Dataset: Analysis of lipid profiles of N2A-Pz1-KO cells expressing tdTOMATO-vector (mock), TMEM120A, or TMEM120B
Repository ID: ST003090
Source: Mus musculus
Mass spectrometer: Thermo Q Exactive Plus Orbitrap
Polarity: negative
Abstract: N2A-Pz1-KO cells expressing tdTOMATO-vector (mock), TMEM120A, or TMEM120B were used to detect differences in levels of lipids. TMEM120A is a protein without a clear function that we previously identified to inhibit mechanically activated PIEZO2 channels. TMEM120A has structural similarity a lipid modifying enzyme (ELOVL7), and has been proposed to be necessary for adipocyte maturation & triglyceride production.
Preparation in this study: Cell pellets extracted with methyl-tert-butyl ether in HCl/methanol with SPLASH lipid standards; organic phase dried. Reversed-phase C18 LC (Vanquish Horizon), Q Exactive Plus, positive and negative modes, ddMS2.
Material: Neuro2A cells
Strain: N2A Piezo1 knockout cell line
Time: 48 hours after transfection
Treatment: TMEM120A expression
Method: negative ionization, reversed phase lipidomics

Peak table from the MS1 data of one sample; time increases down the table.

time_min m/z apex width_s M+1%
15.59 768.6385 9.2e4 11 44
15.59 697.6366 7.6e4 12 -
15.59 673.5924 6.0e4 11 -
15.59 885.9037 5.3e4 10 67
15.59 1038.8133 4.7e4 15 68
15.60 862.7904 6.0e4 15 -
15.61 791.6792 1.9e5 10 62
15.61 803.6726 7.2e4 9 53
15.61 864.6992 6.3e4 10 43
15.63 827.6786 7.0e4 10 -
15.64 863.6961 1.1e5 10 -
15.64 507.5143 9.3e4 12 -
15.64 698.6398 5.6e4 10 59
15.64 699.6078 5.0e4 12 68
15.65 534.5332 3.2e5 10 22
15.65 468.2472 6.3e4 346 -
15.66 723.6519 8.7e4 11 -
15.67 645.6554 9.2e4 13 48
15.67 753.6641 6.5e4 11 58
15.68 559.5460 5.6e4 9 -
15.69 678.6784 7.6e4 10 51
15.69 793.6162 5.8e4 10 -
15.70 845.7835 9.8e4 11 -
15.70 257.2398 1.0e5 12 -
15.71 659.6709 1.5e5 16 54
15.71 820.7689 7.0e4 9 -
15.74 844.7801 1.6e5 11 -
15.74 775.6150 1.1e5 70 -
15.76 661.6867 3.0e5 15 52
15.77 647.6712 1.9e5 16 51
15.77 776.6178 6.7e4 59 -
15.77 1017.7884 6.0e4 19 66
15.82 1014.8140 2.7e5 19 66
15.82 271.2279 5.4e4 207 -
15.83 770.6540 8.0e4 10 35
15.83 1040.8290 2.6e5 18 74
15.83 675.7040 1.1e5 22 -
15.84 743.6335 9.1e4 10 48
15.84 286.0392 5.4e4 24 -
15.84 1066.8468 5.0e4 15 -
15.86 793.6949 3.9e5 10 57
15.86 676.7074 5.8e4 13 -
15.86 829.6945 5.7e4 9 53
15.87 769.6512 4.7e4 9 -
15.88 725.6676 5.4e4 12 55
15.90 1113.5993 7.9e4 10 63
15.90 263.0352 6.7e4 135 -
15.91 706.7095 5.9e4 9 56
15.92 819.7100 7.4e4 10 -
15.93 846.7958 2.9e5 11 61
15.93 561.5616 1.6e5 9 -
15.96 937.7734 1.6e5 12 67
15.97 562.5649 7.3e4 8 -
15.97 848.8023 6.7e4 8 -
15.99 897.7793 7.3e4 10 -
16.00 923.7945 7.2e4 9 60
16.00 872.8110 6.1e4 9 65
16.01 687.7038 5.7e4 16 -
16.02 690.7229 6.4e4 17 30
16.02 703.7351 1.9e5 16 64
16.03 701.7192 8.7e4 16 -
16.03 286.0391 5.7e4 7 -
16.05 1042.8444 1.8e5 19 71
16.05 689.7197 1.2e5 15 -
16.05 1045.8191 5.2e4 15 -
16.09 467.2438 1.8e5 450 -
16.09 795.7107 1.2e5 10 62
16.11 1068.8623 2.1e5 20 72
16.11 822.7292 1.0e5 10 -
16.15 821.7257 1.9e5 11 -
16.15 1053.8877 8.0e4 11 -
16.15 286.0391 5.4e4 5 -
16.16 717.7505 6.7e4 27 -
16.16 848.7466 4.9e4 11 -
16.19 847.7432 8.2e4 10 -
16.20 313.1645 5.5e4 258 -
16.21 1054.8911 6.1e4 11 -
16.22 292.0250 1.5e5 430 -
16.25 925.8101 1.5e5 10 58
16.25 874.8265 6.7e4 10 65
16.25 286.0391 5.7e4 7 -
16.26 900.8418 8.0e4 11 -
16.26 968.7814 5.0e4 15 -
16.26 278.1843 4.7e4 186 -
16.28 257.2398 1.1e5 37 -
16.28 952.8313 8.6e4 10 -
16.28 926.8568 8.4e4 10 55
16.28 941.7629 6.2e4 10 -
16.28 901.8450 5.6e4 10 45
16.29 591.6083 6.4e4 12 45
16.30 951.8277 1.3e5 10 -
16.31 731.7661 8.2e4 18 -
16.33 745.7816 1.2e5 18 57
16.34 743.7656 6.5e4 17 -
16.34 286.0390 6.0e4 4 -
16.43 849.7589 2.8e5 10 57
16.43 233.1031 5.2e4 209 -
16.43 1096.8928 4.9e4 18 81
16.44 201.1133 5.1e4 174 -
16.47 315.2539 6.7e4 281 -
16.47 286.0391 6.4e4 8 -
16.48 875.7741 1.2e5 11 68
16.49 759.7990 4.9e4 27 78
16.51 902.8573 7.5e4 11 -
16.55 289.0341 5.6e4 168 -
16.56 993.8373 3.3e5 14 72
16.56 928.8724 2.2e5 12 70
16.57 953.8432 1.2e5 10 76
16.57 286.0390 5.4e4 6 -
16.57 969.7937 4.7e4 12 -
16.60 954.8897 9.1e4 10 69
16.60 930.8790 5.5e4 11 -
16.60 996.8121 5.9e4 10 52
16.62 979.8584 9.9e4 10 67
16.62 286.0390 7.3e4 5 -
16.68 773.8146 5.8e4 13 -
16.72 286.0390 7.8e4 4 -
16.74 878.7931 1.3e5 11 -
16.74 787.8300 8.2e4 20 61
16.75 774.8177 4.9e4 16 -
16.78 879.7962 4.8e4 9 -
16.79 877.7897 2.0e5 11 -
16.79 904.8081 6.7e4 10 35
16.81 429.0535 6.6e4 39 -
16.82 903.8049 9.4e4 11 -
16.85 930.8880 1.3e5 10 79
16.89 956.9057 1.2e5 11 75
16.91 1021.8680 8.9e4 15 80
16.92 981.8739 5.7e4 9 85
16.94 243.9530 6.4e4 78 -
16.96 350.1253 7.3e4 384 -
16.99 829.8762 5.6e4 22 -
17.01 239.1289 9.3e4 10 -
17.03 297.2434 9.5e4 299 -
17.11 269.2122 8.4e4 389 -
17.13 277.1809 2.1e5 450 -
17.13 286.0390 8.1e4 25 -
17.15 479.3228 1.5e5 433 -
17.16 830.8465 5.7e4 12 -
17.16 905.8205 4.8e4 10 -
17.17 286.0390 7.9e4 5 -
17.19 429.0536 6.3e4 15 -
17.21 958.9213 6.5e4 11 71
17.23 492.8887 6.1e4 177 -
17.26 239.1289 9.8e4 10 -
17.27 623.9536 5.3e4 152 -
17.30 239.1289 8.3e4 3 -
17.36 429.0536 7.6e4 10 -
17.37 286.0390 8.1e4 4 -
17.38 429.0539 7.5e4 4 -
17.40 286.0389 8.5e4 3 -
17.40 1053.8876 5.6e4 10 69
17.40 257.0146 4.7e4 137 -
17.43 241.2174 2.4e5 441 -
17.45 211.1340 5.3e4 186 -
17.48 429.0530 6.2e4 7 -
17.49 315.0564 1.6e5 398 -
17.49 399.2516 1.2e5 16 -
17.49 239.1289 9.0e4 4 -
17.49 340.2103 1.0e5 13 21
17.49 417.3221 9.2e4 363 -
17.50 242.1762 4.1e5 262 16
17.50 918.8997 2.2e5 11 64
17.50 228.1604 5.1e4 35 -
17.51 341.0923 8.0e4 386 -
17.51 342.0914 7.3e4 223 -
17.52 858.8795 2.3e5 11 63
17.53 200.9974 5.5e4 57 -
17.53 894.8554 5.2e4 11 71
17.54 266.0515 2.2e5 305 -
17.54 427.2829 1.2e5 15 -
17.55 343.1240 1.5e5 397 -
17.55 207.0103 1.5e5 76 16
17.56 368.2417 1.1e5 16 -
17.56 315.0928 1.0e5 389 -
17.56 270.2520 6.6e4 250 -
17.56 283.1039 5.4e4 43 -
17.57 239.0957 7.7e4 78 -
17.58 429.0535 6.6e4 8 -
17.58 228.2049 5.3e4 175 -
17.60 239.1289 9.7e4 7 -
17.63 257.2398 1.2e5 190 -
17.64 429.0538 7.4e4 4 -
17.69 429.0537 7.3e4 3 -
17.70 286.0390 1.1e5 9 -
17.74 429.0533 8.4e4 3 -
17.86 239.1290 8.7e4 15 22
17.89 429.0540 8.5e4 10 -
17.94 239.1289 8.0e4 6 -
17.94 429.0535 7.3e4 4 30
18.00 239.0957 6.7e4 21 -
18.00 286.0390 9.4e4 8 -
18.04 239.1289 8.3e4 5 -
18.07 286.0390 1.1e5 5 -
18.09 239.1289 8.2e4 5 -
18.13 429.0542 1.1e5 16 -
18.13 344.0916 8.0e4 364 -
18.17 239.1289 6.8e4 3 -
18.17 405.3010 5.5e4 108 -
18.21 239.1290 8.5e4 8 -
18.23 239.0956 5.4e4 7 -
18.24 286.0390 1.2e5 11 -
18.32 286.0389 9.9e4 2 -
18.36 286.0390 1.0e5 3 -
18.39 286.0390 1.0e5 4 -
18.52 286.0391 1.2e5 9 -
18.61 286.0390 1.3e5 5 -
18.61 345.0845 5.4e4 33 -
18.63 239.0957 5.6e4 24 -
18.71 286.0390 1.2e5 3 18
18.75 286.0389 1.2e5 3 -
18.78 239.1290 8.5e4 20 -
18.78 239.0956 5.1e4 7 -
18.82 286.0390 1.1e5 4 -
18.82 594.9633 7.1e4 423 -
18.92 286.0390 1.2e5 6 -
18.95 239.1289 7.4e4 8 -
18.99 239.0956 6.3e4 16 -
18.99 432.0288 5.2e4 184 -
19.02 291.9887 6.0e4 401 -
19.03 239.1290 7.7e4 8 -
19.04 286.0390 1.2e5 7 -
19.09 347.1508 1.0e5 342 -
19.10 262.9881 4.7e4 121 -
19.20 239.1290 7.5e4 12 -
19.23 286.0390 1.4e5 13 12
19.25 239.0956 5.6e4 13 -
19.31 286.0390 1.3e5 4 -
19.41 239.1289 7.6e4 8 -
19.41 217.0286 5.8e4 248 -
19.42 286.0390 1.3e5 6 -
19.44 379.1559 5.1e4 115 -
19.48 286.0389 1.3e5 4 -
19.54 239.0956 5.5e4 11 -
19.57 239.1289 7.5e4 11 -
19.63 286.0390 1.3e5 10 15
19.73 286.0389 1.2e5 4 -
19.73 239.1289 6.9e4 5 -
19.77 286.0389 1.4e5 4 -
19.77 405.0098 5.9e4 52 -
19.83 239.1289 7.8e4 6 -
19.84 286.0389 1.3e5 3 -
19.84 239.0955 6.4e4 11 -
19.86 421.2030 7.1e4 255 -
19.87 257.2398 9.0e4 23 -
19.88 239.1289 6.7e4 6 -
19.98 239.1289 6.0e4 4 -
20.00 447.2703 1.7e5 262 -
20.03 239.1289 7.2e4 3 -
20.08 257.2398 9.1e4 33 -
20.11 239.0956 6.3e4 23 -
20.17 286.0390 1.3e5 33 -
20.21 344.9911 6.8e4 256 -
20.22 407.1872 1.0e5 274 -
20.26 410.1617 5.6e4 41 -
20.31 239.1289 6.7e4 10 -
20.36 239.0955 4.9e4 9 -
20.39 452.0162 1.3e5 237 -
20.43 286.0389 1.2e5 2 -
20.48 239.1289 6.4e4 6 -
20.49 366.2705 1.3e5 316 -
20.49 260.9911 1.3e5 267 -
20.50 286.0390 1.3e5 6 -
20.51 239.0955 5.6e4 10 -
20.55 448.2737 4.9e4 182 -
20.59 239.1289 7.2e4 4 -
20.62 257.2398 9.0e4 6 -
20.66 239.1288 7.2e4 3 -
20.69 219.0065 6.1e4 102 -
20.70 239.0955 5.3e4 6 -
20.74 286.0390 1.4e5 13 -
20.75 342.9941 1.7e5 271 -
20.75 239.1289 7.1e4 16 -
20.75 481.2546 7.5e4 192 -
20.77 396.1461 5.4e4 150 -
20.82 239.0956 5.0e4 11 -
20.96 511.0571 9.4e4 232 -
20.98 239.1289 6.6e4 7 -
20.99 429.0546 1.6e5 224 -
21.05 239.0956 5.4e4 13 -
21.13 239.1289 6.3e4 6 -
21.16 347.0511 3.3e5 267 -
21.16 370.0131 1.6e5 258 -
21.17 239.1289 5.6e4 4 -
21.20 345.9686 7.7e4 255 -
21.23 286.0390 1.5e5 33 13
21.28 338.2393 1.4e5 333 -
21.34 239.0956 6.0e4 26 -
21.35 286.0390 1.3e5 4 -
21.35 257.2398 8.4e4 47 -
21.35 239.1290 6.9e4 13 -
21.35 204.0000 5.0e4 90 -
21.37 348.0544 6.5e4 251 -
21.40 234.9758 1.2e5 417 -
21.41 283.9530 5.8e4 232 -
21.43 286.0390 1.5e5 11 -
21.45 205.0367 5.3e4 256 -
21.45 239.1289 6.0e4 4 -
21.46 427.9718 7.4e4 217 -
21.51 419.2390 1.9e5 258 27
21.52 241.2173 1.7e5 5 -
21.52 529.2731 5.4e4 158 -
21.55 263.9656 4.8e4 60 -
21.57 427.0473 5.1e4 112 -
21.58 286.0390 1.4e5 6 -
21.60 257.2398 8.9e4 20 -
21.62 288.0100 1.9e5 269 16
21.66 345.0440 1.1e5 141 -
21.71 286.0390 1.4e5 19 -
21.71 393.1716 1.2e5 343 -
21.72 239.1290 7.3e4 37 -
21.73 239.0956 6.6e4 15 -
21.76 285.2711 1.0e5 41 -
21.77 424.9973 1.3e5 267 -
21.82 509.2858 6.6e4 213 -
21.86 257.2399 7.8e4 16 -
21.86 501.2419 6.6e4 190 -
21.86 509.9746 5.6e4 120 -
21.87 241.2174 1.7e5 31 -
21.87 365.9561 9.3e4 198 -
21.87 392.9751 5.4e4 168 -
21.92 263.0410 1.3e5 174 -
21.93 239.0955 5.0e4 6 -
21.98 286.0390 1.4e5 6 -
21.99 217.0030 1.5e5 302 -
21.99 225.9946 1.3e5 255 -
22.00 534.0188 7.0e4 116 -
22.03 497.1671 2.2e5 18 -
22.03 507.0001 7.8e4 64 -
22.03 483.1515 4.8e4 18 -
22.03 338.9371 4.8e4 39 -
22.04 447.9592 6.6e4 67 -
22.04 616.0227 5.2e4 17 -
22.05 271.0200 7.5e4 157 -
22.05 593.0603 5.6e4 12 -
22.09 286.0390 1.1e5 3 -
22.09 519.1489 1.0e5 17 29
22.09 498.1705 6.5e4 12 -
22.09 589.0033 6.0e4 13 -
22.09 266.9630 4.7e4 16 -
22.10 457.9880 6.3e4 16 -
22.11 390.0005 3.2e5 21 11
22.11 286.0391 9.4e4 7 -
22.11 450.0451 8.6e4 15 -
22.11 681.0370 7.5e4 11 -
22.11 601.1521 4.9e4 16 26
22.12 435.0261 1.1e5 12 -
22.12 375.9848 7.0e4 15 -
22.12 621.9944 5.9e4 10 -
22.13 517.0289 9.4e4 13 -
22.14 676.9802 6.0e4 13 -
22.15 554.0068 1.6e5 15 17
22.15 430.9690 8.3e4 12 -
22.15 512.9719 7.6e4 12 -
22.15 472.0036 2.4e5 16 -
22.15 348.9659 8.1e4 16 -
22.15 594.9751 6.8e4 11 -
22.15 763.0413 5.4e4 12 -
22.16 531.0445 3.4e5 16 -
22.16 695.0525 1.5e5 12 -
22.16 608.9907 1.4e5 13 -
22.16 368.0419 1.1e5 203 -
22.16 528.9844 6.1e4 12 -
22.16 718.0143 6.1e4 11 -
22.17 280.9786 3.3e5 22 9
22.17 444.9847 2.9e5 15 13
22.17 307.9975 2.6e5 156 -
22.17 401.1300 2.0e5 15 -
22.17 777.0566 1.1e5 11 -
22.17 353.0230 1.1e5 17 -
22.17 599.0322 9.1e4 11 -
22.17 539.9908 6.8e4 11 -
22.17 773.0002 6.4e4 12 -
22.17 859.0607 5.2e4 10 -
22.18 523.0007 1.3e5 11 -
22.18 431.3369 1.2e5 11 -
22.19 362.9816 3.8e5 16 10
22.19 526.9875 2.1e5 12 15
22.19 225.9945 1.6e5 8 -
22.19 636.0098 1.2e5 11 -
22.19 605.0038 1.0e5 11 22
22.19 227.0540 9.2e4 15 -
22.19 266.0258 5.6e4 13 -
22.20 613.0483 2.4e5 12 27
22.20 783.0282 2.0e5 10 -
22.20 865.0323 1.0e5 10 -
22.20 276.9917 8.7e4 13 -
22.20 348.0288 7.4e4 10 -
22.20 369.9973 7.0e4 177 -
22.20 758.9844 5.7e4 4 -
22.20 947.0366 5.2e4 7 -
22.20 743.0116 5.0e4 10 -
22.21 690.9958 1.4e5 11 -
22.21 483.1329 1.2e5 12 22
22.21 341.1088 1.1e5 14 -
22.21 687.0086 1.1e5 11 25
22.21 306.9812 6.9e4 8 -
22.21 532.0479 6.2e4 17 -
22.21 769.0127 5.6e4 7 -
22.22 579.0048 7.0e4 9 -
